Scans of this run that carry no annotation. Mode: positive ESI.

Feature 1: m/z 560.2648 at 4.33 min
60.037 143
86.101 210
129.108 137
133.088 145
177.140 121
186.086 169
187.104 135
199.189 143
222.084 181
263.188 119
280.168 137
302.160 125
347.170 115
369.194 119
374.176 137
421.210 121
426.760 161
451.269 119
480.279 147
531.317 119
558.246 171
560.260 999

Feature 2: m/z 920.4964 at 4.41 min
133.109 503
238.138 422
245.183 471
276.133 528
276.956 495
345.233 650
458.308 560
458.361 926
480.277 999
488.249 463
498.301 455
529.353 406
539.280 414
554.291 447
568.197 455
612.331 536
615.384 455
658.385 455
789.921 455
789.977 528
815.909 528
846.379 471

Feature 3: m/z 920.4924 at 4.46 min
126.027 505
337.252 649
369.231 536
417.695 669
447.223 525
462.264 999
463.293 515
480.279 711
481.287 762
493.864 536
511.261 546
516.307 556
539.286 639
540.284 536
560.245 515
561.285 628
613.265 546
630.975 566
705.871 608
772.121 525
840.835 587
898.326 598

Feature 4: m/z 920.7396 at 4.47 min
156.080 891
164.077 922
392.166 815
407.284 722
480.265 830
525.253 722
561.243 661
612.709 860
629.652 661
652.222 707
666.848 661
667.300 876
670.822 922
680.194 738
688.342 999
764.232 768
784.349 799
790.071 738
825.030 738
835.609 815
878.154 692
918.486 799

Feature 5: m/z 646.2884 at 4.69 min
84.082 112
86.099 175
103.062 110
126.025 105
129.108 155
168.075 108
183.083 101
188.111 99
271.105 103
283.183 119
309.064 103
319.186 98
337.219 116
414.213 98
526.771 126
554.245 999
555.244 152
556.255 202
570.226 99
575.269 125
614.383 130
623.786 112

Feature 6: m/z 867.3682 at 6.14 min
110.072 126
120.085 104
143.110 133
175.026 124
184.073 155
250.852 117
276.119 122
313.180 126
419.249 102
437.188 456
453.166 999
454.173 731
455.170 284
458.351 126
471.130 120
483.804 122
514.231 129
525.230 142
526.255 109
561.426 104
583.349 100
722.733 104

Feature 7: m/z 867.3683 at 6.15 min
174.940 127
217.067 83
237.114 102
364.719 110
379.079 97
408.018 109
437.191 330
438.189 153
453.168 999
453.228 139
454.119 87
454.172 333
455.167 158
456.164 100
473.969 151
485.192 83
548.847 88
565.107 102
644.716 104
660.938 87
753.237 90
758.073 83

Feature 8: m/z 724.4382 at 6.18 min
108.150 70
120.092 50
166.092 62
194.218 41
235.739 43
273.108 43
302.799 43
308.125 56
313.191 51
395.053 51
423.276 43
437.190 999
438.147 51
438.195 231
439.199 110
439.263 47
451.103 43
453.168 79
461.118 43
511.856 56
518.120 43
550.058 48

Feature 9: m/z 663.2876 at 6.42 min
87.047 102
119.092 119
126.940 116
133.103 181
136.936 97
155.011 295
173.023 136
207.063 104
209.129 104
234.975 117
309.010 181
320.259 186
324.209 135
337.201 122
337.274 999
338.281 240
339.283 110
363.293 136
381.315 117
417.131 109
567.159 112
638.306 116

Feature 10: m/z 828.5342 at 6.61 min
104.111 267
104.134 59
173.078 76
184.074 69
327.109 55
328.109 66
388.926 70
437.529 62
483.250 311
484.250 151
484.357 55
485.251 84
520.342 122
521.341 64
536.102 82
540.263 64
540.410 56
542.321 999
543.324 545
544.334 92
545.336 61
590.330 81

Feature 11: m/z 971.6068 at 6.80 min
104.112 330
184.075 80
229.877 74
265.256 83
334.164 60
405.393 65
417.875 83
427.216 66
441.512 65
459.249 118
459.362 118
461.264 74
478.325 77
496.037 68
496.344 739
496.426 87
497.342 249
518.322 999
518.438 91
519.326 335
520.345 133
521.275 59

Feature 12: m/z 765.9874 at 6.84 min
70.935 68
104.112 229
180.056 67
184.077 89
188.101 73
353.226 71
429.298 67
456.881 67
459.247 172
486.788 70
496.336 211
497.338 99
504.346 105
516.815 66
518.323 999
518.443 67
519.324 318
520.331 142
521.330 66
546.341 65
762.871 96
763.499 98

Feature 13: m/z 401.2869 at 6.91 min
119.099 155
145.062 110
154.097 119
174.055 182
176.069 144
203.144 146
233.185 144
289.182 119
292.134 121
296.292 431
309.175 139
312.221 146
321.203 153
326.159 150
329.204 155
334.123 119
345.264 110
349.146 157
378.088 114
387.257 144
399.300 119
401.283 999

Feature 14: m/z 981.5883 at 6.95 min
105.118 106
184.074 103
446.260 119
460.276 98
482.361 146
483.354 218
497.341 155
502.285 335
503.297 133
504.340 420
505.287 103
522.354 263
524.276 113
540.356 99
541.358 138
542.397 101
544.334 999
545.333 183
545.443 115
546.339 110
850.036 99
942.546 99

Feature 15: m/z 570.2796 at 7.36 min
124.938 149
142.952 221
207.216 165
273.152 151
277.224 161
282.796 196
289.216 203
291.231 189
293.212 228
295.214 193
298.976 149
301.138 375
302.147 254
302.212 149
465.237 999
467.240 261
483.244 934
484.240 203
499.234 156
533.225 196
551.300 161
570.275 277

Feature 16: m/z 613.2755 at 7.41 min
164.925 86
191.031 103
235.022 86
245.074 91
289.202 85
301.140 641
301.176 123
302.145 86
303.135 89
304.143 92
319.232 106
325.234 95
326.993 85
333.239 96
335.125 999
335.226 120
336.129 241
338.112 126
343.217 161
347.221 83
394.244 95
412.920 86

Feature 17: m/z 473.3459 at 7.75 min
85.049 111
131.087 121
141.068 98
142.948 213
164.928 119
165.056 153
175.063 113
177.084 98
187.937 100
202.041 102
211.134 105
223.214 119
285.977 111
302.125 90
303.173 100
327.162 129
331.216 94
356.205 98
359.198 115
414.752 121
427.306 102
473.342 999

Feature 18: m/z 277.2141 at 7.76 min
88.035 186
93.073 143
118.077 107
121.030 210
125.059 155
134.023 157
135.058 122
136.091 162
140.068 105
141.070 112
149.026 999
151.082 107
153.072 131
177.131 153
178.082 102
179.084 117
191.088 148
192.099 129
202.072 141
204.094 102
205.103 157
218.100 114

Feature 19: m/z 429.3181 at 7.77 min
81.073 102
111.086 112
135.116 106
137.098 130
140.071 120
153.099 145
161.134 106
165.092 556
185.022 120
186.990 108
191.081 104
201.166 100
202.986 140
208.951 112
271.073 120
324.324 181
325.336 197
339.237 100
405.877 118
418.363 100
427.162 112
429.318 999

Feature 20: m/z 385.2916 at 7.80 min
95.091 136
110.074 128
135.081 101
139.110 84
168.155 105
173.093 90
185.111 86
213.024 128
217.187 103
221.001 88
240.265 96
248.246 122
277.121 96
285.257 113
309.211 136
324.325 157
326.260 94
348.292 117
349.187 86
367.301 124
383.172 88
385.291 999

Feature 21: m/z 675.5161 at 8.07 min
103.044 151
113.062 162
133.088 154
164.937 219
218.159 137
224.018 215
231.864 168
273.180 135
319.225 348
319.262 205
321.239 999
321.378 149
322.248 323
323.216 170
324.210 139
350.262 309
365.232 139
377.220 217
377.266 682
377.451 143
378.271 195
380.322 184

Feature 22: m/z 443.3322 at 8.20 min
121.103 75
124.122 105
124.943 65
139.072 70
159.081 101
221.113 75
252.132 79
254.175 77
255.133 65
259.162 71
262.018 81
271.252 75
276.185 74
295.247 65
313.209 65
323.190 77
361.272 71
361.303 87
409.276 81
411.285 65
441.094 67
443.333 999

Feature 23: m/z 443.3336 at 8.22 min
83.064 77
109.107 99
118.099 125
119.088 97
121.109 101
122.012 87
133.107 125
137.134 86
142.949 96
150.055 76
164.933 94
181.141 76
201.002 99
225.113 115
237.118 122
292.229 89
297.153 127
299.285 102
322.237 86
397.158 105
421.087 84
443.333 999

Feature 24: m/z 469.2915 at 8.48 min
97.089 106
115.128 89
129.074 74
140.068 160
140.093 126
142.955 87
159.026 83
168.070 96
235.227 110
245.121 106
275.110 74
313.167 96
326.185 80
337.197 75
343.222 999
343.296 71
344.224 264
345.226 97
357.185 75
361.235 74
451.357 94
469.291 635

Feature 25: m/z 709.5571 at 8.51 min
184.074 31
311.864 30
353.267 999
353.324 45
354.269 286
355.271 56
377.275 48
377.306 46
379.283 684
380.284 240
381.286 58

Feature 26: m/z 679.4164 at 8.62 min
122.067 69
184.075 69
268.136 70
311.207 68
321.239 171
322.242 89
323.180 69
325.203 79
327.230 66
333.169 73
337.199 86
345.128 70
349.267 63
350.260 65
375.293 65
379.275 84
380.291 65
393.212 73
472.292 63
619.345 89
677.407 80
679.413 999

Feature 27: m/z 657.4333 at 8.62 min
149.065 69
161.094 109
163.109 92
219.174 95
266.848 76
267.124 557
268.127 143
301.143 108
303.222 106
305.239 85
323.185 999
323.231 94
324.191 130
341.206 91
379.247 94
411.152 73
415.176 192
416.177 92
433.187 245
471.241 260
472.238 146
527.297 286

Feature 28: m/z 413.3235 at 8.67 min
93.074 105
105.078 117
109.106 120
136.901 112
138.067 114
155.116 100
173.081 105
175.087 101
191.128 126
195.173 110
199.001 107
205.136 107
213.089 115
221.022 98
239.140 100
253.109 100
267.128 100
269.250 117
277.138 108
336.159 117
355.220 107
413.325 999

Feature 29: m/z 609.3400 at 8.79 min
147.077 147
164.921 124
177.129 158
185.009 158
231.123 133
255.128 121
287.853 121
289.136 128
294.259 165
295.132 135
296.846 117
315.186 126
319.227 121
321.211 128
343.232 151
383.287 124
388.790 124
389.311 154
467.248 135
500.274 158
511.119 126
609.339 999

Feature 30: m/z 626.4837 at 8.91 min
133.087 105
184.889 121
219.148 132
222.074 118
271.092 110
277.084 108
283.262 999
284.268 149
290.139 112
301.143 173
305.211 134
311.199 108
313.268 105
315.129 105
331.255 105
335.258 99
346.232 101
347.261 103
425.405 101
428.300 105
443.121 107
447.332 114

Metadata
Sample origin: Mus musculus
MS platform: maXis
Run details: genotype: germ free; sex: female; extract: ethanol-water (9:1); method: extraction ethanol-water (9:1); C18 positive ESI; health: healthy
Study: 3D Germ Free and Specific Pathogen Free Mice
